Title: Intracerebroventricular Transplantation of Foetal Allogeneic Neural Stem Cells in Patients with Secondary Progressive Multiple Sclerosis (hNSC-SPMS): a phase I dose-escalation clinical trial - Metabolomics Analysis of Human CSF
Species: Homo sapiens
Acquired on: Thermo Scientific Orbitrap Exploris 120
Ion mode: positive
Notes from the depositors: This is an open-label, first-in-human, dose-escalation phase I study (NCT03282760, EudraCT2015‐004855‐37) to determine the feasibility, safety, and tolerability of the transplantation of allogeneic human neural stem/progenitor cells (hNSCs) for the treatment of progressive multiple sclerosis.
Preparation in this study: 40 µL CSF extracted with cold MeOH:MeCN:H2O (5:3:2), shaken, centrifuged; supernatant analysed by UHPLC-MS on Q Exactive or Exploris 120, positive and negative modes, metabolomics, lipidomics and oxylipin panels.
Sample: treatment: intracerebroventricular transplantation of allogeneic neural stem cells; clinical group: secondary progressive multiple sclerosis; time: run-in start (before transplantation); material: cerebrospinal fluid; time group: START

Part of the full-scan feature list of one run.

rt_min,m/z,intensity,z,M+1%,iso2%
2.94,732.225,2.8e5,1,67,35
2.94,480.157,2.7e5,1,30,22
2.94,635.130,2.6e5,1,55,36
2.94,917.153,2.4e5,1,66,63
2.94,731.131,2.1e5,1,66,40
2.94,781.189,2.1e5,1,57,39
2.94,703.215,2.0e5,-,-,-
2.94,299.062,1.9e5,-,-,-
2.94,248.059,1.8e5,-,-,-
2.94,725.123,1.7e5,1,65,-
2.94,429.089,1.6e5,1,17,15
2.94,374.098,1.1e5,-,-,-
2.94,780.191,9.7e4,-,-,-
2.94,776.233,9.6e4,1,63,45
2.94,322.078,8.8e4,-,-,-
2.94,687.167,8.8e4,1,50,46
2.94,281.052,8.8e4,-,-,-
2.94,308.026,7.5e4,-,-,-
2.94,213.142,7.4e4,-,-,-
2.94,730.209,7.3e4,-,-,-
2.94,628.120,7.3e4,-,-,-
2.94,373.081,6.5e4,-,-,-
2.94,630.175,6.1e4,-,-,-
2.94,877.189,6.0e4,-,-,-
2.94,878.190,5.5e4,-,-,-
2.94,300.061,5.5e4,-,-,-
2.94,298.082,5.3e4,-,-,-
2.94,541.144,4.8e4,-,-,-
2.95,123.964,3.1e5,-,-,-
2.95,912.197,2.1e5,1,77,52
2.95,598.148,7.9e4,-,-,-
2.95,676.865,6.9e4,-,-,-
2.95,153.113,6.8e4,-,-,-
2.95,581.114,6.5e4,-,-,-
2.95,599.147,5.2e4,-,-,-
2.95,716.230,4.9e4,1,61,44
2.95,631.175,4.7e4,-,-,-
2.95,103.956,2.8e5,-,-,-
2.95,582.208,2.7e5,1,49,29
2.95,145.979,1.2e5,-,-,-
2.95,383.204,6.5e4,-,-,-
2.95,760.823,5.0e4,-,-,-
2.95,636.149,5.0e4,-,-,-
2.95,427.221,4.9e4,-,-,-
2.95,921.151,4.7e4,-,-,-
2.95,791.249,4.5e4,-,-,-
2.96,121.966,4.7e5,-,-,-
2.96,472.902,2.4e5,1,12,-
2.96,105.954,1.2e5,-,-,-
2.96,270.978,1.2e5,-,-,-
2.96,229.141,5.6e4,-,-,-
2.96,150.128,5.5e4,-,-,-
2.96,422.882,5.3e4,-,-,-
2.96,878.284,4.6e4,-,-,-
2.96,376.319,8.3e5,1,24,3
2.96,354.337,2.5e5,1,27,-
2.96,871.180,8.0e4,1,55,65
2.96,141.102,5.5e4,-,-,-
2.97,80.050,5.8e5,-,-,-
2.97,840.158,1.3e5,-,-,-
2.97,841.158,1.3e5,1,69,-
2.97,378.334,1.1e5,1,28,-
2.97,411.094,2.5e5,-,-,-
2.97,147.984,2.4e5,-,-,-
2.97,575.106,1.8e5,1,46,37
2.97,112.018,6.8e4,-,-,-
2.97,375.306,4.5e4,-,-,-
2.97,413.091,4.5e4,-,-,-
2.97,619.099,6.6e5,1,52,36
2.97,708.170,3.4e5,1,61,-
2.97,800.163,2.4e5,1,72,33
2.97,83.061,2.4e5,-,-,-
2.97,87.092,1.3e5,-,-,-
2.97,352.898,1.2e5,-,-,-
2.97,101.071,8.5e4,-,-,-
2.97,111.092,7.9e4,-,-,-
2.97,790.249,5.4e4,-,-,-
2.97,95.061,4.7e4,-,-,-
2.98,124.087,4.3e5,-,-,-
2.98,113.071,3.9e5,-,-,-
2.98,614.143,3.6e5,1,43,27
2.98,687.167,1.2e5,1,49,37
2.98,589.429,1.0e5,1,38,-
2.98,597.117,7.8e4,1,50,-
2.98,584.474,7.1e4,1,34,-
2.98,354.895,5.3e4,-,-,-
2.98,795.206,1.7e5,1,68,39
2.98,488.109,1.3e5,-,-,-
2.98,338.342,1.0e5,1,33,-
2.99,799.162,3.6e5,-,-,-
2.99,545.403,2.1e5,1,27,-
2.99,794.207,1.4e5,-,-,-
3.00,429.089,5.0e5,1,27,25
3.00,124.087,4.8e5,-,-,-
3.00,447.099,3.4e5,1,30,16
3.00,540.448,1.2e5,1,29,-
3.00,627.120,1.1e5,-,-,-
3.00,357.049,1.0e5,-,-,-
3.00,100.076,5.7e4,-,-,-
3.00,725.123,2.2e5,1,62,52
3.00,669.156,1.8e5,1,65,-
3.00,731.131,1.8e5,1,53,39
3.00,732.225,1.3e5,1,57,48
3.00,170.096,9.0e4,1,16,-
3.00,110.522,6.2e4,-,-,-
3.00,597.202,4.6e4,-,-,-
3.00,799.119,4.5e4,-,-,-
3.01,487.109,4.4e5,-,-,-
3.01,501.376,3.8e5,1,27,-
3.01,123.964,2.8e5,-,-,-
3.01,608.877,2.4e5,-,-,-
3.01,103.955,2.3e5,-,-,-
3.01,102.128,2.2e5,1,8,-
3.01,227.955,2.1e5,-,-,-
3.01,496.421,1.5e5,1,31,-
3.01,135.003,1.4e5,-,-,-
3.01,297.290,1.4e5,-,-,-
3.01,174.128,1.3e5,-,-,-
3.01,294.939,6.1e5,-,-,-
3.01,685.187,8.7e4,-,-,-
3.01,567.892,4.7e4,1,30,-
3.02,247.167,2.8e5,-,-,-
3.02,69.045,1.2e5,-,-,-
3.02,218.920,8.9e4,-,-,-
3.02,744.853,7.8e4,-,-,-
3.02,363.930,7.7e4,-,-,-
3.02,793.229,5.6e4,-,-,-
3.02,457.350,7.7e5,1,29,5
3.02,619.099,3.6e5,1,47,28
3.02,797.183,2.2e5,1,69,40
3.02,103.956,1.9e5,-,-,-
3.02,775.157,1.8e5,1,54,42
3.02,686.188,6.4e4,-,-,-
3.02,83.060,1.9e5,-,-,-
3.02,452.395,1.2e5,1,34,-
3.02,635.149,1.0e5,-,-,-
3.02,687.186,4.8e4,1,38,-
3.03,540.890,2.6e5,-,-,-
3.03,408.368,2.0e5,1,22,-
3.03,792.228,8.1e4,-,-,-
3.03,840.158,2.0e5,1,68,61
3.03,247.242,1.1e5,-,-,-
3.03,704.213,1.0e5,-,-,-
3.03,723.361,6.9e4,1,59,-
3.03,935.162,5.1e4,1,46,42
3.04,265.253,3.4e5,1,21,-
3.04,845.113,3.1e5,1,86,67
3.04,455.335,1.8e5,1,34,-
3.04,695.097,9.9e4,-,-,-
3.04,563.552,8.4e4,-,-,-
3.04,857.184,5.9e4,-,-,-
3.04,861.163,5.4e4,-,-,-
3.04,147.977,5.0e4,-,-,-
3.04,369.298,8.1e5,1,22,-
3.04,364.342,7.6e4,-,-,-
3.04,171.149,6.9e4,-,-,-
3.05,862.074,6.6e4,1,70,33
3.05,697.095,4.6e4,1,58,-
3.05,929.061,6.0e4,1,49,46
3.05,651.104,5.2e4,-,-,-
3.06,657.112,8.1e5,1,51,31
3.06,114.074,7.1e5,1,5,3
3.06,523.098,6.3e5,1,39,22
3.06,725.099,4.8e5,1,46,32
3.06,639.101,1.7e5,1,53,26
3.06,579.106,1.6e5,1,51,29
3.06,613.148,1.3e5,-,-,-
3.06,475.004,1.1e5,1,29,-
3.06,618.153,9.4e4,1,49,33
3.06,83.060,8.9e4,-,-,-
3.06,563.075,8.6e4,1,59,39
3.06,546.114,8.6e4,1,42,30
3.06,567.061,8.0e4,1,35,-
3.06,793.086,6.8e4,1,44,-
3.06,788.617,6.2e4,-,-,-
3.06,507.066,6.0e4,1,33,19
3.06,711.128,3.0e5,1,51,46
3.06,861.074,1.0e5,-,-,-
3.06,573.147,9.2e4,1,36,23
3.06,375.063,6.6e4,2,36,-
3.06,843.157,6.4e4,-,-,-
3.06,354.550,5.0e4,-,-,-
3.06,764.160,1.2e5,1,66,51
3.06,706.173,1.0e5,-,-,-
3.06,770.115,5.3e4,1,64,-
3.06,589.429,5.1e4,-,-,-
3.06,568.192,4.9e4,1,37,-
3.07,769.115,6.2e4,-,-,-
3.07,671.221,5.3e4,-,-,-
3.07,672.222,5.5e4,-,-,-
3.07,665.119,5.5e4,-,-,-
3.08,835.124,1.2e5,1,78,51
3.08,545.403,5.6e4,-,-,-
3.09,745.154,3.0e5,1,68,49
3.09,794.207,2.6e5,1,81,56
3.09,101.071,9.1e4,-,-,-
3.09,762.181,8.5e4,1,73,43
3.09,905.080,4.9e4,1,87,75
3.09,799.162,6.2e5,1,66,49
3.09,727.143,9.1e4,1,65,45
